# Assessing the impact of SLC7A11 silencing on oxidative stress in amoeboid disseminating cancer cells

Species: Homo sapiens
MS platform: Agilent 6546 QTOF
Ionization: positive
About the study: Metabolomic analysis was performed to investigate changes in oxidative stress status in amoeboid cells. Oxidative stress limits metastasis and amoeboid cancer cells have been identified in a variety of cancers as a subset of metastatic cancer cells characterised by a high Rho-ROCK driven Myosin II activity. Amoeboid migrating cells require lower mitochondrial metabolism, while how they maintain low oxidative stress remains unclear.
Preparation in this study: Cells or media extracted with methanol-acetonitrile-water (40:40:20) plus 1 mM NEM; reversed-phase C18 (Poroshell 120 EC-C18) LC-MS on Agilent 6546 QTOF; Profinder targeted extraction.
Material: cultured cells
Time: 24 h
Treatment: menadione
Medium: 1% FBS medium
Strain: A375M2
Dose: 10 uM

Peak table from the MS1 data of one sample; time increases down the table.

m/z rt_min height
243.133 19.35 1.0e4
741.406 19.35 5.9e3
185.131 19.35 5.2e3
373.213 19.36 1.1e4
482.320 19.38 9.1e3
343.128 19.38 7.5e3
793.314 19.38 6.6e3
315.154 19.38 5.1e3
143.084 19.40 1.3e4
128.061 19.40 7.6e3
231.136 19.40 7.1e3
1055.795 19.40 6.6e3
245.151 19.40 6.2e3
413.369 19.40 5.4e3
199.110 19.41 1.6e4
259.131 19.41 5.9e3
321.238 19.41 5.5e3
227.105 19.43 1.1e4
413.190 19.43 6.9e3
435.195 19.43 6.0e3
219.172 19.43 5.3e3
584.482 19.45 1.2e4
556.299 19.45 1.2e4
578.280 19.45 1.1e4
282.277 19.45 1.1e4
572.330 19.45 1.0e4
594.312 19.45 9.7e3
504.302 19.45 8.8e3
600.262 19.45 5.5e3
564.333 19.46 1.1e4
415.206 19.46 1.0e4
419.200 19.46 8.2e3
455.155 19.48 1.0e4
495.295 19.48 1.0e4
601.347 19.48 5.1e3
189.126 19.50 1.2e4
389.379 19.50 5.2e3
249.183 19.51 1.8e4
685.428 19.51 6.9e3
833.598 19.51 5.4e3
